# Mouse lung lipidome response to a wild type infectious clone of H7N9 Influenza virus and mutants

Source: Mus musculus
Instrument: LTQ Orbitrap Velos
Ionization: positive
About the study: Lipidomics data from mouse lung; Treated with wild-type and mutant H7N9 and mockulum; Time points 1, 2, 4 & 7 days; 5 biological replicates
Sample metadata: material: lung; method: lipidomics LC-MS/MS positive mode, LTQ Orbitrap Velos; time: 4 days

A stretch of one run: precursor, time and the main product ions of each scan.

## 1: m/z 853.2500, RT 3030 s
质荷比|相对强度
818.1334|100.0
794.6102|21.6
793.4587|21.4
357.1371|16.4
356.0881|13.0
355.2306|12.5
835.6375|11.5
184.0306|11.1
372.0713|10.7
834.6855|10.2
580.2336|9.1
668.6315|8.7
506.2027|7.8
371.1730|7.3
358.1614|7.0
281.0670|6.9
445.1320|5.7
504.0584|5.2
429.2020|4.7
808.1578|4.5
577.7639|4.5
430.1182|4.5

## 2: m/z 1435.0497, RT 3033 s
质荷比|相对强度
730.5713|100.0
706.5874|70.6
729.5892|47.6
728.5730|24.0
744.6928|12.9
720.6826|11.9
889.7402|8.8
670.5483|8.6
669.5138|6.7
890.7478|6.3
546.5146|5.8
707.5717|5.3
721.6378|4.9
731.3743|4.3
722.6492|4.0
545.5616|3.5
547.5723|3.3
1377.1621|3.2
671.5883|2.4
913.7657|2.4

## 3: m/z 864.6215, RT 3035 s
质荷比|相对强度
540.5945|100.0
806.6613|87.0
679.6592|55.7
846.7125|33.1
563.1470|23.1
801.1450|21.2
728.6346|16.5
653.3396|13.9
847.7002|11.2
702.6851|9.4
579.2307|9.1
805.5667|8.8
706.3235|6.7
184.0034|6.6
723.5371|5.5
550.4488|5.1
777.7474|4.6
629.5665|4.4
802.2660|4.3
819.5557|4.2
766.5542|4.2
743.2421|4.0

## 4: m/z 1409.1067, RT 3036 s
质荷比|相对强度
889.6504|100.0
706.5928|67.8
703.6539|57.0
720.5942|9.3
717.7490|3.7
890.4663|3.2
707.2826|2.7

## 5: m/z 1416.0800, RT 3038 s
质荷比|相对强度
184.0734|100.0
185.0771|22.8
186.0778|11.6
125.0000|4.5

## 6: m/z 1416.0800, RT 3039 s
质荷比|相对强度
708.6143|100.0
709.6021|74.7
707.6418|74.2
706.6318|30.4
710.6077|27.1
722.6809|15.3
721.6293|11.4
723.6281|11.1
891.7313|5.2
1357.0566|5.1
724.6663|4.5
720.7018|4.0
893.7622|3.5
892.7770|2.5
890.7152|2.2

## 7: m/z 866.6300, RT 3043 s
质荷比|相对强度
681.6515|100.0
848.6562|50.7
807.6008|36.3
808.7163|33.2
542.6674|21.3
803.0740|21.2
806.6229|17.0
184.1640|13.0
820.4510|9.2
804.3121|8.8
784.2023|8.2
849.6204|8.1
828.8429|8.1
540.6953|7.7
729.7303|7.5
541.5485|7.5
764.6443|6.9
496.3826|6.3
794.5571|6.3
591.5979|6.2
601.9088|5.9
565.0026|5.8

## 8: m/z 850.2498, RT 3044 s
质荷比|相对强度
815.1843|100.0
355.0604|64.5
655.6432|46.3
429.1087|23.9
445.1256|22.1
503.1472|20.8
371.1779|19.3
577.1881|17.1
790.6407|15.6
281.0055|15.5
832.6655|15.4
791.7046|12.0
665.7003|11.3
184.0731|8.1
341.0530|8.1
813.8247|7.3
267.0542|6.7
519.3879|6.4
831.6456|6.0
297.0818|5.2
355.7474|5.1
478.4443|4.1

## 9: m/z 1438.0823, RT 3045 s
质荷比|相对强度
732.6438|100.0
706.6232|98.1
746.6841|15.6
720.6207|14.3
915.7363|6.0
889.6536|5.7
1379.1530|5.3
707.6018|3.5
731.7478|2.4

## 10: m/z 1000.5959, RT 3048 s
质荷比|相对强度
982.5726|100.0
806.7195|46.2
523.6026|38.0
775.9880|32.9
641.7619|27.0
941.8667|23.7
748.6631|21.6
964.9652|21.0
692.5619|20.0
831.7955|20.0
400.1795|19.8
717.7783|19.5
770.3157|16.5
686.6861|12.7
754.3074|11.6
764.5664|11.6
525.7670|11.3
956.7972|11.3
889.2932|11.0
795.7073|10.9
856.7826|10.4
886.7896|9.4

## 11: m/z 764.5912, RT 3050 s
质荷比|相对强度
623.5918|100.0
706.6078|51.8
184.0596|15.7
746.7191|8.9
705.6068|5.1
579.7244|3.1
624.4932|2.4

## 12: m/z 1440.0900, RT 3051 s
质荷比|相对强度
733.6665|100.0
707.6420|86.7
734.6597|60.2
706.6056|56.0
732.6810|55.2
708.6436|48.2
747.6736|14.1
721.6595|12.8
1381.1738|9.8
748.6693|8.8
720.6581|8.3
746.6643|8.1
722.6469|7.4
916.6996|5.9
890.6997|5.1
917.6849|4.7
891.7817|2.6
915.7336|2.4
889.7098|2.3

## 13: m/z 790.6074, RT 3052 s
质荷比|相对强度
649.5490|100.0
605.5608|64.5
732.6105|38.6
183.9873|7.3
772.6033|6.1
604.7504|2.7
731.5736|2.6
606.3961|2.4
730.6119|2.1

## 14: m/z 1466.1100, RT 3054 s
质荷比|相对强度
733.6216|100.0
732.6246|60.6
734.6012|56.8
747.6394|14.4
748.6268|9.3
746.6656|8.2
916.6869|6.6
1407.1260|5.7
917.7765|3.7
915.7448|2.9
735.4172|2.1

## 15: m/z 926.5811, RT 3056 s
质荷比|相对强度
908.7089|100.0
866.6989|43.0
478.4003|36.0
550.5488|32.3
867.4746|29.9
551.3474|29.3
584.8262|22.7
479.5433|19.2
538.3480|18.1
666.7373|16.0
304.0826|14.3
797.5499|13.4
909.7319|13.0
262.2094|12.9
669.3861|12.8
807.7823|11.7
624.1351|11.4
670.2423|11.4
850.6310|11.0
348.1816|10.1
890.7473|10.0
283.2744|9.7

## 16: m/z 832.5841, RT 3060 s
质荷比|相对强度
183.9840|100.0
772.5194|25.3
814.5172|12.3
355.0222|8.2
647.5533|8.0
773.5167|7.2
771.5591|6.8
648.5325|2.2

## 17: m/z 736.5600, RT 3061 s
质荷比|相对强度
184.0733|100.0
186.0777|35.9
185.0770|33.9
187.0811|8.3
124.9999|5.6

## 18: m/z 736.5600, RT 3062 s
质荷比|相对强度
183.9935|100.0
185.0123|48.6
186.0095|47.1
186.9795|16.1
677.5018|7.7
718.5583|6.8
553.6083|2.9

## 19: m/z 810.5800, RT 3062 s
质荷比|相对强度
184.0735|100.0
185.0772|28.6
186.0778|28.3
187.0814|5.3
125.0001|3.6

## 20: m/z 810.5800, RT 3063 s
质荷比|相对强度
183.9906|100.0
184.9933|37.5
186.0043|34.2
728.5367|8.2
669.5968|5.9
792.5635|5.7
186.9806|4.6
751.6029|4.1
262.0731|3.0
625.7045|2.7

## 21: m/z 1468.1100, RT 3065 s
质荷比|相对强度
184.0735|100.0
185.0772|20.7
186.0780|10.4
125.0001|4.2

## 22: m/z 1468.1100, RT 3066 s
质荷比|相对强度
734.6539|100.0
735.6256|77.8
733.6578|75.3
732.6368|26.6
736.6171|25.4
748.6202|15.2
749.6139|12.2
747.6138|11.1
1409.1018|7.4
918.6538|5.9
917.7720|4.9
750.7085|4.1
746.6398|3.7
916.7688|2.9

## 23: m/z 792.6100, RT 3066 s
质荷比|相对强度
651.5868|100.0
623.5223|98.3
734.6110|69.6
183.9936|62.0
774.5612|57.5
607.5830|46.9
733.5623|43.9
650.5458|10.5
609.5372|9.7
606.6737|9.6
605.6564|8.8
754.5609|8.7
732.4680|7.7
624.5586|5.8
775.6870|5.2
755.6913|3.7
649.6417|3.5
756.6036|3.3
185.0769|3.2
522.4930|3.2
746.4780|2.7
401.1850|2.6

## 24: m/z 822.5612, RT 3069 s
质荷比|相对强度
183.9650|100.0
804.6052|94.3
762.6870|23.8
763.6332|15.9
637.5667|11.5
478.3062|8.8
746.5634|8.4
805.5520|7.3
300.0004|5.6
764.6515|5.5
639.5834|5.5
450.2757|5.2
496.3842|4.4
754.7439|3.9
506.2517|3.0
703.5385|2.6
761.9620|2.6
650.4807|2.5
740.5889|2.5
747.5234|2.4
534.2613|2.4
566.2502|2.4

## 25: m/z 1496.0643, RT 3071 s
质荷比|相对强度
748.6437|100.0
764.6470|75.1
732.6366|60.2
1129.6772|38.3
1130.5574|28.6
763.8151|21.6
1437.1506|19.6
746.7010|14.2
778.7244|11.5
1001.6869|9.5
747.8644|6.4
762.7490|6.3
1003.0479|6.3
733.6737|6.0
1478.1035|6.0
855.6469|5.1
915.7778|4.4
790.6331|4.3
749.5593|4.0
817.7351|3.5
734.6685|3.4
947.9017|3.1

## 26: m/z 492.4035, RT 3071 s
质荷比|相对强度
184.0732|100.0
149.0233|18.1
104.1067|6.7
240.1001|3.3
130.0120|3.1
188.8785|3.0
166.9549|3.0
239.9722|2.8
170.1925|2.7

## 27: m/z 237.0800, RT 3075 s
质荷比|相对强度
195.0361|100.0
116.9682|93.1
134.9788|11.1
237.0832|5.8
152.9892|3.0

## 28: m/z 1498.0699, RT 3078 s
质荷比|相对强度
766.6923|100.0
1132.1938|65.3
748.6923|62.9
732.7389|55.2
765.6329|37.5
749.7183|36.8
1439.2791|30.4
733.7034|26.5
750.6163|19.5
762.6721|17.7
1133.0087|14.8
764.9952|12.2
1003.9532|11.8
746.7743|11.3
1367.2745|7.0
1223.4784|6.8
784.9752|6.6
1312.0452|6.3
763.7141|6.3
1421.2473|5.9
833.8099|5.9
1130.9657|5.7

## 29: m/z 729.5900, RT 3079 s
质荷比|相对强度
184.0145|100.0
670.5319|68.4
711.6349|13.2
669.5416|10.2
546.5040|6.2
588.5326|2.0

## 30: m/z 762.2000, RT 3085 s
质荷比|相对强度
184.0132|100.0
702.5156|59.3
373.0900|59.2
371.0953|55.7
355.1021|50.5
744.5656|47.4
357.0657|46.8
447.1327|31.6
372.0908|31.3
356.0741|24.4
703.6113|23.5
445.0999|21.4
431.1133|19.1
446.1267|16.6
476.4408|16.0
184.9969|13.8
621.6386|12.5
429.1600|12.3
577.6198|12.1
743.7194|9.9
430.1158|9.9
266.9938|8.9

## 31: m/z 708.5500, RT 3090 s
质荷比|相对强度
184.0733|100.0
185.0770|25.4
186.0776|12.1
124.9999|2.7

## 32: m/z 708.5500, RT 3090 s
质荷比|相对强度
184.0275|100.0
185.0248|33.6
186.0191|16.8

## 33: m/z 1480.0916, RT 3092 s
质荷比|相对强度
749.6161|100.0
748.6313|89.4
732.6078|41.0
733.5950|40.8
1422.1907|26.4
747.6655|10.9
762.6425|8.2
746.5802|6.7
763.7055|6.5
932.7678|4.6
931.7767|3.4
731.7280|3.2
916.7455|2.5
1114.7280|2.1

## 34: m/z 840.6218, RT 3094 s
质荷比|相对强度
655.5864|100.0
782.6039|42.7
699.6354|31.2
822.5970|4.5
656.4033|3.2
654.6962|2.8

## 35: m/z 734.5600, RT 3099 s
质荷比|相对强度
183.9830|100.0
184.9859|25.8
186.0001|11.3

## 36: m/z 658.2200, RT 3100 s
质荷比|相对强度
237.0794|100.0
239.0760|42.4
238.0799|29.2
163.0607|4.3
223.0641|2.8
311.0995|2.5
184.0732|2.5
313.0976|2.4

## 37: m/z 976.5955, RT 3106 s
质荷比|相对强度
958.9286|100.0
801.4929|39.3
933.8220|35.1
752.5378|23.8
748.6665|23.0
776.4294|22.9
873.6378|20.6
645.5176|20.1
918.4166|18.7
907.8209|18.6
664.4666|18.6
610.5995|18.5
782.6808|18.2
904.6708|17.4
913.8998|17.2
913.0052|16.6
917.7594|16.2
734.7148|15.6
690.3823|15.1
808.5795|15.0
236.9600|14.1
850.6826|13.5

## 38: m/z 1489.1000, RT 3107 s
质荷比|相对强度
783.6289|100.0
782.6510|87.4
706.6034|73.2
707.6130|65.8
797.7104|14.6
966.7295|14.3
720.6703|10.9
796.6353|10.4
721.6985|10.0
756.5881|9.4
1430.1761|9.1
967.7721|8.5
705.8710|8.3
965.7499|8.1
784.6235|8.0
757.6422|7.5
732.6351|5.6
755.6498|4.8
890.6356|3.7
889.6160|3.7
733.7145|3.6
868.6982|2.3

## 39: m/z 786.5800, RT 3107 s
质荷比|相对强度
184.0734|100.0
186.0778|39.2
185.0771|37.4
645.4853|15.3
187.0812|8.1
164.0085|5.9
120.9663|5.1
623.5042|4.9
124.9999|4.6

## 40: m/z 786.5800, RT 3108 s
质荷比|相对强度
743.5389|100.0
184.0570|74.7
645.5630|72.4
185.0481|33.0
186.0479|29.9
727.4938|10.3
663.6184|7.6
187.0373|5.3
744.4789|2.3

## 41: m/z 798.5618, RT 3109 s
质荷比|相对强度
780.6254|100.0
183.9882|79.2
738.5564|23.0
739.5916|17.2
478.4648|6.3
613.6077|6.1
496.3819|5.6
615.5770|4.8
614.5652|4.2
198.0154|3.4
781.5328|2.7
184.8442|2.6

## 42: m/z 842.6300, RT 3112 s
质荷比|相对强度
657.6714|100.0
784.6680|79.4
783.6487|19.2
824.6193|13.6
656.6140|13.0
655.6993|11.9
183.9802|10.5
782.7896|7.8
701.6012|6.3
825.5681|5.1
659.5969|3.6
702.5248|2.7
658.5612|2.4
806.7334|2.2

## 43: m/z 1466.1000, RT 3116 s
质荷比|相对强度
733.5891|100.0
732.6017|62.5
734.5837|56.7
747.6157|16.4
748.6517|8.2
746.7294|8.0
1407.2263|5.3
916.6888|5.2
917.6643|3.9
915.6176|3.0

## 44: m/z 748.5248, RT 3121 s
质荷比|相对强度
388.2642|100.0
361.3115|23.9
730.6051|23.4
184.0516|22.9
388.8878|7.0
689.5779|5.1
688.5837|5.1
607.5839|4.3

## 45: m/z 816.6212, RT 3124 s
质荷比|相对强度
758.6619|100.0
675.5912|43.5
631.6506|33.8
184.0156|15.4
798.6677|11.2
629.8068|5.4
757.6522|5.2
630.6982|4.7
799.6672|2.5
756.6897|2.4

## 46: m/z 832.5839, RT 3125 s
质荷比|相对强度
183.9694|100.0
772.5546|30.1
773.5255|14.3
814.5227|11.3
647.5446|8.1
355.0201|4.7
648.6127|4.3
771.6412|2.8
813.6381|2.6
522.4631|2.1

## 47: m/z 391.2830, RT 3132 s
质荷比|相对强度
148.9691|100.0
279.1422|99.2
113.0985|38.4
166.9599|20.1
261.1328|17.5
373.4577|5.2
233.0764|2.4

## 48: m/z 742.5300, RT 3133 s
质荷比|相对强度
184.0733|100.0
601.5102|21.4
146.9819|10.6
559.4692|8.4
314.2778|5.5
683.4633|5.2
313.2740|4.8
537.4879|4.7
742.5328|4.2
315.2799|3.4
600.5048|2.2

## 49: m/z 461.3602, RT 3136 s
质荷比|相对强度
289.1569|100.0
303.1077|93.5
141.1060|83.6
155.1714|70.0
307.1841|51.9
99.0811|39.5
321.1647|37.5
443.3176|15.4
148.9507|10.7
113.1337|7.4
303.7192|4.5
444.3105|2.8
405.2530|2.3
286.7257|2.0

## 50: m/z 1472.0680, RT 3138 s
质荷比|相对强度
1412.7985|100.0
714.6776|57.9
758.6436|52.3
740.8391|37.0
897.5613|36.4
732.6409|32.6
1454.2098|30.7
951.7322|28.7
1312.0001|28.0
1426.0150|27.8
772.7184|27.1
672.4238|24.5
1331.3120|22.2
1032.5605|22.2
690.6843|20.5
762.7948|18.4
670.6221|17.8
1429.0873|17.4
733.6344|17.0
790.9604|16.4
796.5454|16.2
676.8060|15.3

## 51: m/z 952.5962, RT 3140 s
质荷比|相对强度
934.7819|100.0
893.7397|82.3
822.5942|72.1
716.3381|53.5
920.8214|51.4
666.5382|48.2
414.3739|38.3
598.1523|35.9
722.3408|34.8
907.2228|33.2
682.4215|33.0
860.6067|31.7
463.3441|30.2
578.3799|28.6
581.5299|27.0
617.4382|26.4
767.4553|25.8
890.5553|25.4
353.0140|25.4
758.5851|24.9
650.4434|24.8
796.5121|24.8

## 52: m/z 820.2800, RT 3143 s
质荷比|相对强度
505.1521|100.0
743.2435|83.3
761.5261|73.7
757.2539|54.4
184.0741|48.7
504.1313|42.3
503.0164|39.9
281.0222|39.8
431.1137|39.4
429.1150|29.7
447.1904|25.4
430.1243|24.7
373.1313|23.3
355.1399|22.8
802.5945|22.0
371.0951|20.8
801.8120|18.7
521.1957|17.7
283.0000|17.5
742.1669|16.5
446.1492|15.2
445.1077|14.5

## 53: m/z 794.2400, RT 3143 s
质荷比|相对强度
745.1479|100.0
759.2115|33.3
507.0874|29.9
505.1568|24.7
506.1670|18.5
431.1910|18.4
652.5771|17.5
184.0763|16.6
653.5912|13.4
373.1363|10.2
447.1123|10.1
433.1969|9.6
743.9891|9.3
432.0814|7.0
283.0000|6.8
357.1522|6.7
449.1417|6.3
521.1570|6.2
281.0758|5.6
503.2228|5.5
650.6882|5.0
430.1683|4.9

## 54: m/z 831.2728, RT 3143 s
质荷比|相对强度
647.5002|100.0
146.9819|74.5
184.0733|67.4
648.5047|43.8
625.5188|15.8
771.4941|14.1
626.5214|7.4
339.2896|6.6
772.4970|6.0
489.2386|3.7
185.0769|3.4

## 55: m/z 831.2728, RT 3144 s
质荷比|相对强度
771.5464|100.0
772.5081|46.7
647.5380|15.1
648.5851|8.0
773.2174|2.5
183.9891|2.1

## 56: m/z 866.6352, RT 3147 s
质荷比|相对强度
681.6436|100.0
848.6062|38.4
725.6217|37.0
808.6658|22.2
806.6575|13.7
849.5776|12.2
807.6321|12.2
650.5321|11.4
627.5942|9.7
683.6840|9.2
680.5305|8.1
184.0015|8.0
722.6156|6.2
784.5908|6.0
610.4310|5.9
790.6375|5.5
720.6832|5.3
526.3334|5.0
791.7887|4.9
682.5282|4.8
638.5280|4.7
781.8029|4.4

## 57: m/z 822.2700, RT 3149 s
质荷比|相对强度
762.6443|100.0
745.2048|94.5
184.0968|73.6
804.5834|71.3
759.2795|68.3
507.0736|65.7
763.5245|59.4
506.1299|43.7
803.6273|42.6
505.1346|39.7
283.0919|32.0
637.6395|30.2
744.2743|29.1
430.8627|25.1
447.3080|23.8
605.6925|21.0
282.0888|20.9
281.0781|20.7
373.1540|20.5
504.2083|20.4
650.5037|15.0
448.1809|14.8

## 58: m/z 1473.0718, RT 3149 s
质荷比|相对强度
742.7380|100.0
754.6403|81.4
758.6219|65.7
716.6335|58.1
768.6842|55.7
732.6871|39.8
798.7396|34.7
876.1001|26.9
1096.2047|23.4
695.3745|22.1
1414.9851|21.5
697.3234|20.4
692.3839|16.0
1219.0465|15.6
796.7704|15.6
650.4240|15.1
1456.0515|14.5
769.5961|13.3
740.5001|12.5
802.0143|11.6
1345.7194|11.3
941.6880|9.9

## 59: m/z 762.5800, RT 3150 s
质荷比|相对强度
184.0734|100.0
186.0777|32.3
185.0770|29.8
120.9663|12.9
164.0083|9.8
621.4855|9.0
124.9999|8.0
187.0810|7.0
313.2741|4.5
599.5030|2.3

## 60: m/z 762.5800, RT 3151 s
质荷比|相对强度
719.5085|100.0
621.5212|98.2
183.9715|45.4
184.9592|18.3
186.0013|16.1
639.5383|7.5
744.5482|3.7
187.0382|3.5
720.4882|2.5
622.4083|2.0
703.5271|2.0

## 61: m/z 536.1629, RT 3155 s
质荷比|相对强度
299.0619|100.0
281.0512|71.2
149.0449|55.0
415.0367|45.1
344.9762|23.0
184.0731|15.5
359.0284|14.4
167.0554|12.7
221.0841|11.1
223.0634|10.6
341.0178|10.4
239.0945|6.3
326.9654|5.8
264.2686|3.9
225.0432|3.8
147.0657|3.2
355.0698|2.1
503.1065|2.0

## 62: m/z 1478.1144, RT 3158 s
质荷比|相对强度
758.6409|100.0
720.6212|84.4
734.6495|13.0
772.6536|11.9
941.7285|5.9
1419.1804|5.7
903.6860|4.7
721.4211|3.0
759.6377|2.7

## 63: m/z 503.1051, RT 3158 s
质荷比|相对强度
149.0448|100.0
299.0618|68.2
443.2552|51.1
281.0512|48.8
344.9763|45.3
163.0154|41.3
264.2684|30.7
124.9998|25.6
167.0553|21.3
415.0376|14.8
359.0284|14.6
221.0843|14.5
181.0260|13.9
444.2596|12.2
341.0185|11.8
326.9668|11.0
184.0738|9.5
239.0949|7.1
147.0653|5.6
95.0860|5.5
324.9865|5.3
109.1012|4.0
